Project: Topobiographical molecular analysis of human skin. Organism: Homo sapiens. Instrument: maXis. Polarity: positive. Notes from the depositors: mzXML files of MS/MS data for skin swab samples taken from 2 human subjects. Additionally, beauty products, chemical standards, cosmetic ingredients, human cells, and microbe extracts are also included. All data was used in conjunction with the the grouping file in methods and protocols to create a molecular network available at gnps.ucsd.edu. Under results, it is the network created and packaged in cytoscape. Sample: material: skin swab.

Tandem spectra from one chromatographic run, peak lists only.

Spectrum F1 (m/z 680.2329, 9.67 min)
365.1351:100.0
337.1032:38.3
366.1365:19.3
338.1063:10.6
664.4460:5.6
663.4629:5.0
365.1839:4.5
367.1402:4.4
343.2154:4.1

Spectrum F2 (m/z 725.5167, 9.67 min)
723.0538:100.0
722.5502:65.1
173.1526:24.2
337.1042:21.3
723.5591:20.5
714.0260:16.4
685.4329:15.6
413.2704:13.1
176.1371:12.7
360.2847:11.1
690.5636:11.1
705.7348:11.1
417.3359:10.7
539.4312:10.7
331.2369:10.2
429.2823:10.2
721.9467:10.2
214.1488:9.8
218.1651:9.8
424.3412:9.8
667.9514:9.8
721.8579:9.8
157.1215:9.4
201.1915:9.4
722.2431:9.4
125.0941:9.0
173.1174:9.0
187.1424:9.0

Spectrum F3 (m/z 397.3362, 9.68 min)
395.3698:100.0
337.1039:54.2
395.2351:38.6
338.1184:36.1
341.1632:34.9
351.8960:33.7
119.0862:30.1
160.1188:30.1
177.1641:30.1
145.0994:28.9
195.1216:28.9
378.3353:28.9
149.1289:27.7
183.0069:27.7
361.2326:27.7
158.9686:26.5
225.1357:26.5
258.1198:26.5
330.2787:26.5
130.0816:25.3
367.1820:25.3
372.8727:25.3
95.0835:24.1
109.1011:24.1
201.1295:24.1
211.1395:24.1
330.0367:24.1
107.9666:22.9

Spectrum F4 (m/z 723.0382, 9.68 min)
115.1100:100.0
721.3223:86.1
175.1321:65.8
233.1751:64.5
719.8787:59.5
127.0742:58.2
381.1092:57.0
117.0909:55.7
291.2223:55.7
173.1540:51.9
720.5837:50.6
719.5392:46.8
337.0992:45.6
174.1551:44.3
349.2567:43.0
429.2826:43.0
714.0333:40.5
307.2604:39.2
714.5450:39.2
721.0389:36.7
107.9660:34.2
270.2175:34.2
714.7211:34.2
205.0821:32.9
353.8642:32.9
474.8676:32.9
337.2635:31.6
511.3959:31.6

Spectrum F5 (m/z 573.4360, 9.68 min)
107.9660:100.0
261.1412:81.6
536.9944:68.4
167.1094:65.8
263.2429:65.8
313.2650:65.8
224.1701:63.2
135.1158:60.5
222.1594:60.5
337.0999:60.5
540.4878:57.9
570.4461:57.9
323.2993:55.3
141.0850:52.6
154.0983:52.6
179.1411:52.6
351.8587:52.6
107.0857:50.0
129.0677:50.0
251.2033:50.0
269.8744:50.0
277.9524:50.0
324.2901:50.0
386.7709:50.0
397.1861:50.0
536.4832:50.0

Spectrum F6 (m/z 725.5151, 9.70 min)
722.5543:100.0
723.0530:76.1
723.5582:42.4
173.1512:13.7
115.1100:9.6
714.5432:7.5
117.0913:7.3
233.1711:7.2
715.0375:6.7
231.1941:5.5
714.0399:5.5
175.1358:4.3
337.1059:4.3
298.7355:4.1

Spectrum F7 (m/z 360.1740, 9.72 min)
163.0747:100.0
105.0329:26.7
164.0766:17.4

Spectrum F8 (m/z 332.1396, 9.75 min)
149.0587:100.0
105.0319:42.2
150.0640:11.1

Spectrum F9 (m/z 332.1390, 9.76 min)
149.0592:100.0
105.0324:30.8
150.0622:24.1
151.0655:4.9
106.0380:4.7
292.1845:4.3

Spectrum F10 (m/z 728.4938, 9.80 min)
725.5308:100.0
725.0287:64.5
726.0338:50.8
726.5333:14.0
173.1536:7.4
115.1099:4.5

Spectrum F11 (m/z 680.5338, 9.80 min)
365.1345:100.0
337.1013:44.3
366.1337:30.0
361.2353:13.8
339.1147:9.1
383.1399:8.9
217.1561:6.4
367.1379:6.4
338.1129:6.3
379.2502:5.8
439.2047:5.8
663.4521:5.8
267.1556:5.3
173.1605:4.8
251.0585:4.1
